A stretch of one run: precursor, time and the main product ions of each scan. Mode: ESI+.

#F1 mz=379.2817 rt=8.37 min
175.1176:100 | 234.1330:92 | 239.1314:73 | 377.2927:54 | 168.0649:53 |
377.3415:47 | 261.7582:45 | 373.0925:42 | 297.2236:41 | 230.1510:31 |
359.2301:31 | 164.7980:24 | 330.8690:24

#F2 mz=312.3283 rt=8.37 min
312.3256:100 | 177.1116:18 | 293.2131:18 | 111.0826:15 | 139.1051:15 |
139.1503:15 | 189.1061:13 | 295.2253:11 | 293.1805:11 | 294.2054:10 |
179.0849:9 | 228.1535:9 | 149.0397:8 | 229.1889:8

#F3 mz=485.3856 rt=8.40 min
297.2788:100 | 229.1445:80 | 467.3738:20 | 298.2813:19 | 239.2364:13 |
230.1386:13 | 468.3791:9 | 171.1038:6 | 321.2853:6 | 211.1353:5 |
185.1592:5 | 297.1987:5 | 139.1196:4 | 171.1432:4

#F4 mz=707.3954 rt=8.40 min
707.3954:100 | 365.1344:15 | 705.4880:14 | 614.3613:9 | 297.0291:7 |
705.4038:6 | 705.5864:6 | 151.1148:6 | 233.1748:6 | 613.3519:6 |
292.1327:5 | 337.1037:5 | 651.3384:5 | 704.5163:5

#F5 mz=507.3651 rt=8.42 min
507.3664:100 | 213.1522:12 | 505.3952:10 | 227.1273:7 | 505.3557:5 |
323.3064:5 | 337.2774:4 | 109.0993:4 | 505.2806:4 | 211.1315:4 |
171.0881:3 | 249.1496:3 | 335.2678:3 | 323.2781:3

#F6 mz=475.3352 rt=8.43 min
475.3377:100 | 473.3564:28 | 211.0905:19 | 459.3608:17 | 191.1304:16 |
361.1937:16 | 279.2520:15 | 339.2994:15 | 131.0932:13 | 294.2051:13 |
211.0235:13 | 81.0718:13 | 195.1307:13 | 129.0874:11

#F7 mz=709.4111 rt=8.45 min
709.4199:100 | 707.3990:92 | 365.2996:36 | 365.1365:15 | 707.5052:13 |
366.2894:12 | 366.1413:11 | 323.3073:10 | 506.2609:10 | 175.1336:9 |
707.2365:9 | 261.2257:8 | 186.1239:8 | 651.3328:8

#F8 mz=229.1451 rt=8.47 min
229.1424:100 | 107.0887:16 | 97.0990:14 | 129.8733:12 | 135.0865:9 |
125.0968:9 | 189.0892:8 | 189.1170:7 | 171.0561:7 | 227.2563:6 |
227.1967:4 | 161.0856:4 | 165.1989:3

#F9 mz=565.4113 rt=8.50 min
323.2930:100 | 283.1601:72 | 323.2509:28 | 285.1754:22 | 284.1535:19 |
324.3020:16 | 545.4406:16 | 563.3502:16 | 563.4551:16 | 295.2100:15 |
269.2442:15 | 563.4728:14 | 314.2454:13 | 562.4507:13

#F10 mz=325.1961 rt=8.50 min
323.2862:100 | 169.1112:61 | 204.1880:50 | 153.1242:46 | 85.1028:46 |
319.8447:45 | 185.1351:39 | 290.1885:37 | 177.0973:34 | 287.2254:34 |
323.2436:28 | 303.2864:20 | 247.8365:16 | 277.0184:16

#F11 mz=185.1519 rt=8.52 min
185.1514:100 | 127.1172:10

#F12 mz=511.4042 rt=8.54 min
229.1406:100 | 323.2964:86 | 493.3857:38 | 230.1485:23 | 213.1444:15 |
323.2375:13 | 399.3303:13 | 324.3020:12 | 228.1879:11 | 337.2559:11 |
494.3776:11 | 189.1127:10 | 297.2821:10 | 211.1874:9

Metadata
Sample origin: Homo sapiens
Instrument: maXis
Study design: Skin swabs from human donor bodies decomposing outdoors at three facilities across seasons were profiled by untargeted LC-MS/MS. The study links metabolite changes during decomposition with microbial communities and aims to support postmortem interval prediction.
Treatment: decomposition of donor body outdoors
Clinical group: deceased
Material: skin swab
Extract: 80% methanol
Method: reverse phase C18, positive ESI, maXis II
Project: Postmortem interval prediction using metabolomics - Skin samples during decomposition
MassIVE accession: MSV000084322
